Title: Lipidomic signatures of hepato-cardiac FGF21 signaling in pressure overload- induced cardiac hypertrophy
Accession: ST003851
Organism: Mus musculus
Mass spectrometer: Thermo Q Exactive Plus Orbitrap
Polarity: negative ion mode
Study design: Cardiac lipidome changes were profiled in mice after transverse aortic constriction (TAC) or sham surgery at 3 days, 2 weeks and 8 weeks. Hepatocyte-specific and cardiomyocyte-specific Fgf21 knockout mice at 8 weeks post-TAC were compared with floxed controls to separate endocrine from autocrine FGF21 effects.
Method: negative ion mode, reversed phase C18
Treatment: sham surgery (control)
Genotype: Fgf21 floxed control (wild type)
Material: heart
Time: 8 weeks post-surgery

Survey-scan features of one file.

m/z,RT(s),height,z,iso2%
291.0447,1149,6.7e4,-,-
155.8858,1150,4.5e5,-,-
177.8879,1150,9.3e4,-,-
160.9727,1150,9.0e4,-,-
158.8849,1150,4.8e5,-,-
381.9447,1150,7.3e4,-,-
185.9102,1150,7.3e4,-,-
243.9529,1151,1.7e5,-,-
340.9407,1152,1.7e5,-,-
356.9148,1152,8.8e4,1,-
216.8790,1154,3.1e5,-,-
312.8867,1154,7.9e4,-,-
222.8403,1154,1.0e5,-,-
215.8453,1154,8.9e4,-,-
221.9858,1154,6.7e4,-,-
219.8780,1156,3.7e5,-,-
192.8894,1156,4.9e5,-,-
220.8769,1156,3.6e5,-,-
216.8789,1156,3.2e5,-,-
219.8780,1159,3.6e5,-,-
330.8575,1159,1.9e5,-,-
326.1881,1159,9.7e4,-,-
178.8576,1159,6.4e4,-,-
176.9122,1159,6.6e4,-,-
159.8837,1160,4.9e5,-,-
202.9388,1160,4.0e5,-,-
158.0810,1161,2.7e5,-,-
178.8576,1164,9.1e4,-,-
158.8848,1169,4.2e5,-,-
202.9388,1169,2.9e5,-,-
158.0810,1169,2.8e5,-,-
178.8576,1169,1.0e5,-,-
155.8857,1172,3.8e5,-,-
210.8478,1174,6.5e4,-,-
325.1807,1177,7.9e4,-,-
158.0810,1178,2.5e5,-,-
158.8848,1182,3.9e5,-,-
158.0810,1183,2.5e5,-,-
192.8894,1183,4.5e5,-,-
180.9723,1184,1.7e5,-,-
210.8477,1187,6.4e4,-,-
158.0810,1188,2.5e5,-,-
178.8577,1188,1.3e5,-,-
198.8635,1189,2.3e5,-,-
210.8478,1192,6.6e4,-,-
158.0810,1194,2.4e5,-,-
218.8772,1195,1.6e5,-,-
155.8857,1196,3.4e5,-,-
